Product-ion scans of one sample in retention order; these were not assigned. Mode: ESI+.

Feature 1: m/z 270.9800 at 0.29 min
up to 10%: m/z 62.982,82.945,87.977,135.003,140.068,194.964,203.015,212.999
10 to 30%: m/z 212.975,234.981
over 30%: m/z 80.948,96.922,214.006

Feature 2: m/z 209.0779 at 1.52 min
up to 10%: m/z 85.963,150.091,167.013,178.086,185.922,186.920,186.964
10 to 30%: m/z 102.971,125.986,143.996,149.060,162.055,209.079
over 30%: m/z 84.960

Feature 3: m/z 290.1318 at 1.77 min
up to 10%: m/z 75.948,112.976,174.900,192.911,204.825,208.002,220.906,221.047,260.097,265.042
10 to 30%: m/z 84.960,248.901,267.058
over 30%: m/z 290.132

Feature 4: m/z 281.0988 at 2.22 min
up to 10%: m/z 55.055,142.941,171.020,185.013,197.824,258.940
10 to 30%: m/z 84.960
over 30%: m/z 281.099

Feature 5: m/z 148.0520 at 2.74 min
10 to 30%: m/z 78.997,84.045,88.953,89.940,107.950,120.024,124.015,124.968,125.961,130.008
over 30%: m/z 64.928,97.008,123.964,130.967

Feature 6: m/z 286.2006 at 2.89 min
10 to 30%: m/z 51.906,95.086,171.063,222.045,250.880
over 30%: m/z 84.960,222.900,229.105,240.910,245.914

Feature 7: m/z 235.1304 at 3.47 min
up to 10%: m/z 99.987,113.964,170.914,171.033,171.116,188.925,204.138,213.013
10 to 30%: m/z 193.930,211.940
over 30%: m/z 235.131

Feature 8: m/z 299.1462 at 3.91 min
up to 10%: m/z 58.066,73.055,89.894,95.085,238.043
over 30%: m/z 299.147

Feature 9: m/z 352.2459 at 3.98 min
up to 10%: m/z 311.149,334.201,334.238
over 30%: m/z 352.248

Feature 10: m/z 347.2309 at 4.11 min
up to 10%: m/z 90.919,117.090,135.913,136.062,212.236
over 30%: m/z 347.231

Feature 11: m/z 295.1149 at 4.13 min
up to 10%: m/z 84.960,245.033
10 to 30%: m/z 183.033,201.044,211.027,227.023,229.038,255.091,262.181,273.101,278.034
over 30%: m/z 255.018,273.028,295.115

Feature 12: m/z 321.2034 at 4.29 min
up to 10%: m/z 58.066,123.116
10 to 30%: m/z 304.226
over 30%: m/z 321.204

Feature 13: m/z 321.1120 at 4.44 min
up to 10%: m/z 84.960,224.024,239.059,257.105,258.074,275.112,298.095
10 to 30%: m/z 182.997,219.017,304.226
over 30%: m/z 201.007,257.069,275.080,280.085

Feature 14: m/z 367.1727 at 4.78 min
up to 10%: m/z 185.791,328.813
over 30%: m/z 367.171

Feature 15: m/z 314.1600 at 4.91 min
up to 10%: m/z 56.965,71.086,97.101,102.970,123.080,125.986,135.116,164.070,217.071,255.126
10 to 30%: m/z 314.164
over 30%: m/z 84.960,273.136,291.147

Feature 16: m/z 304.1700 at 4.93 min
up to 10%: m/z 71.882,92.129,168.848,199.064,288.768
10 to 30%: m/z 84.960
over 30%: m/z 113.060

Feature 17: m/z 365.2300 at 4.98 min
up to 10%: m/z 101.132,131.081,145.892,163.994,206.928
over 30%: m/z 365.230

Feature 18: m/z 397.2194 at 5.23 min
up to 10%: m/z 57.995,84.921,181.038
over 30%: m/z 379.316,397.218

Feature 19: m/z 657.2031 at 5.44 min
up to 10%: m/z 89.060,498.150,558.167,657.198
10 to 30%: m/z 617.179
over 30%: m/z 557.163,616.177

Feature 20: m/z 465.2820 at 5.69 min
up to 10%: m/z 105.142,254.199,275.200,291.222,292.044,398.069
10 to 30%: m/z 289.215,290.220
over 30%: m/z 465.283

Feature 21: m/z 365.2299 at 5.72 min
up to 10%: m/z 54.967,79.916,138.021,220.978,237.177,265.148,274.148,301.169,314.248
10 to 30%: m/z 283.159,347.278
over 30%: m/z 346.273,365.229

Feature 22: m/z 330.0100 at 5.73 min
up to 10%: m/z 59.991,81.070,90.017,95.086,117.057,230.963,241.134,269.267,301.154,330.008
10 to 30%: m/z 118.049
over 30%: m/z 88.022,116.053,268.263

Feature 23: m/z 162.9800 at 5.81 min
up to 10%: m/z 80.945,107.085,116.966,140.972,141.051
10 to 30%: m/z 80.931,82.014,118.035,123.040,139.968,139.982,140.030
over 30%: m/z 100.024,121.958

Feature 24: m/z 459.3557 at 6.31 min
up to 10%: m/z 60.901,73.001,85.051,119.086,133.086,180.871,184.076,279.927,343.160
over 30%: m/z 459.356

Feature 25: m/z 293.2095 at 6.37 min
10 to 30%: m/z 67.055,69.070,84.960,95.049,107.086,109.101,121.101,123.080,173.132,235.169,275.200
over 30%: m/z 81.070,95.086,293.209

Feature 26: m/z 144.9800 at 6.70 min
up to 10%: m/z 122.019,135.982
10 to 30%: m/z 62.929,103.955,144.982
over 30%: m/z 121.966

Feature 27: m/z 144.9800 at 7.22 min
up to 10%: m/z 131.962
10 to 30%: m/z 62.929,103.956,144.982
over 30%: m/z 121.966

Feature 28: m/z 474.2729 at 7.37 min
up to 10%: m/z 89.060,117.073,118.032,121.031,190.096,239.094
10 to 30%: m/z 77.006,95.016,277.146
over 30%: m/z 145.068,147.047,189.094

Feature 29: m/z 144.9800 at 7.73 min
up to 10%: m/z 131.962
10 to 30%: m/z 62.929,103.956,144.982
over 30%: m/z 121.966

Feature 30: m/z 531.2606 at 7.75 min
up to 10%: m/z 57.070,134.005,206.180,263.047,320.112,377.179,432.236,433.242,487.296
10 to 30%: m/z 319.109,375.173,376.177,431.234
over 30%: m/z 531.260

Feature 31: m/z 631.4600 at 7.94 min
up to 10%: m/z 57.034,59.050,89.060,101.977,103.075,111.044,144.997,162.939,208.193,281.748,308.685
10 to 30%: m/z 353.230
over 30%: m/z 631.458

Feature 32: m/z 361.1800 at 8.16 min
up to 10%: m/z 177.127,359.170
over 30%: m/z 361.182

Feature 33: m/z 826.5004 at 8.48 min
up to 10%: m/z 62.982,80.949,137.006,224.155,330.248,392.917,446.170,450.204
10 to 30%: m/z 59.050,162.907,432.194,826.501
over 30%: m/z 88.998,329.242

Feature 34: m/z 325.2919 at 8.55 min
up to 10%: m/z 107.052,116.972,233.900,261.894,284.294,284.910
over 30%: m/z 75.026,93.037,116.053,325.292

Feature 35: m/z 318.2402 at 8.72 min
up to 10%: m/z 95.085,127.999,135.926,254.842,258.261,263.149,276.267,278.141,280.797,295.091
10 to 30%: m/z 153.937,253.862,272.856
over 30%: m/z 318.240

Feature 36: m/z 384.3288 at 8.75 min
up to 10%: m/z 57.070,103.037,116.053,290.973,336.201,337.894
10 to 30%: m/z 80.948,92.053
over 30%: m/z 384.329

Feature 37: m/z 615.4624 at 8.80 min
up to 10%: m/z 53.995,70.897,91.047,95.086,95.854,366.739,417.265,557.513
10 to 30%: m/z 59.050,80.948,109.101,337.235
over 30%: m/z 615.460

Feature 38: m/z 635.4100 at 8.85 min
up to 10%: m/z 50.048,70.898,80.948,102.110,134.130,625.301
over 30%: m/z 59.050,635.409

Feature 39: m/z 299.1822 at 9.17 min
up to 10%: m/z 54.922,69.070,70.916,71.086,81.070,200.863,209.222
over 30%: m/z 299.183

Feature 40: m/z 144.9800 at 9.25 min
up to 10%: m/z 131.962
10 to 30%: m/z 62.929,103.956,144.982
over 30%: m/z 121.966

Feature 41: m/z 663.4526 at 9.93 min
up to 10%: m/z 57.034,97.968,115.965,128.134,147.909,637.313
10 to 30%: m/z 57.070,327.078,607.390
over 30%: m/z 59.050,383.141,439.202,495.266,551.329

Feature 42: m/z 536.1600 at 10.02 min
up to 10%: m/z 115.964,156.991,239.095,300.063,318.792,344.975,379.074
10 to 30%: m/z 73.047,91.058,149.045,281.051,415.038
over 30%: m/z 167.055,299.061

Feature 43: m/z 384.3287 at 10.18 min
up to 10%: m/z 56.062,75.992,97.032,343.222
10 to 30%: m/z 92.053
over 30%: m/z 384.330

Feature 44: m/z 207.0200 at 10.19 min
up to 10%: m/z 116.972,129.980,138.980,165.991,184.001,207.017
10 to 30%: m/z 133.975,156.991
over 30%: m/z 115.964

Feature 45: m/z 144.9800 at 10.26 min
up to 10%: m/z 131.962
10 to 30%: m/z 62.929,103.956,144.982
over 30%: m/z 121.966

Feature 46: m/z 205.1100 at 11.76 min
up to 10%: m/z 72.937,90.948,114.966,124.087,127.979,145.990,163.098,164.081,164.093,205.109
10 to 30%: m/z 131.974
over 30%: m/z 113.964,154.990

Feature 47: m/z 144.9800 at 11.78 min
up to 10%: m/z 131.962
10 to 30%: m/z 62.929,103.956,144.982
over 30%: m/z 121.966

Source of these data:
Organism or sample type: Mus musculus
Acquired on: Q Exactive
Preparation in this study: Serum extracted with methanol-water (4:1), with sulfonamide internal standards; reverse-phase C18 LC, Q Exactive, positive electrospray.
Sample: extract: methanol-water (4:1); method: C18 reverse phase, positive mode, Q Exactive; material: serum; treatment: control (no sleep deprivation); strain: C57BL/6N; health: healthy
Project: ONR Primary - plasma
Tags: sleep, GNPS, plasma, metabolomics
MassIVE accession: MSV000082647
